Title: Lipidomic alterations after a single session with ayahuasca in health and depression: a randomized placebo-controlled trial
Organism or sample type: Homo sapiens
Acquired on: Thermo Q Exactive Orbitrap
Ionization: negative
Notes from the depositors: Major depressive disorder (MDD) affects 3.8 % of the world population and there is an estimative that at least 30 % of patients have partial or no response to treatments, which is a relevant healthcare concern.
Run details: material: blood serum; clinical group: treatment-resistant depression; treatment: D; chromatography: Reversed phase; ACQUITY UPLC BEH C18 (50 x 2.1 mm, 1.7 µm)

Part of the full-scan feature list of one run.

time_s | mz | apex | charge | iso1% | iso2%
713 | 127.040 | 3.0e5 | - | - | -
713 | 341.306 | 2.9e5 | - | - | -
713 | 110.976 | 2.3e5 | - | - | -
713 | 247.118 | 2.2e5 | - | - | -
713 | 361.187 | 4.8e5 | - | - | -
713 | 549.525 | 3.8e5 | - | - | -
713 | 311.259 | 3.8e5 | - | - | -
713 | 283.228 | 3.2e5 | - | - | -
713 | 724.528 | 2.9e5 | - | - | -
713 | 214.109 | 2.6e5 | - | - | -
713 | 358.961 | 2.6e5 | - | - | -
713 | 391.234 | 2.6e5 | - | - | -
713 | 108.996 | 2.5e5 | - | - | -
713 | 277.129 | 2.0e5 | - | - | -
714 | 269.139 | 3.7e5 | - | - | -
714 | 327.145 | 3.6e5 | - | - | -
714 | 475.290 | 3.4e5 | - | - | -
714 | 141.023 | 3.0e5 | - | - | -
714 | 491.249 | 2.9e5 | - | - | -
714 | 341.137 | 2.4e5 | - | - | -
714 | 129.031 | 2.0e5 | - | - | -
714 | 413.254 | 1.9e5 | - | - | -
715 | 371.171 | 4.4e5 | - | - | -
715 | 415.197 | 4.3e5 | - | - | -
715 | 325.165 | 3.4e5 | - | - | -
715 | 487.255 | 3.1e5 | - | - | -
715 | 533.296 | 2.9e5 | - | - | -
715 | 591.572 | 2.7e5 | - | - | -
715 | 425.194 | 2.3e5 | - | - | -
715 | 126.987 | 5.3e5 | - | - | -
715 | 361.223 | 4.3e5 | - | - | -
715 | 399.239 | 4.0e5 | - | - | -
715 | 256.200 | 4.0e5 | - | - | -
715 | 355.285 | 3.4e5 | - | - | -
715 | 394.270 | 2.6e5 | - | - | -
715 | 168.030 | 2.2e5 | - | - | -
715 | 455.265 | 2.2e5 | - | - | -
715 | 269.103 | 1.9e5 | - | - | -
716 | 375.166 | 5.2e5 | - | - | -
716 | 503.286 | 4.2e5 | - | - | -
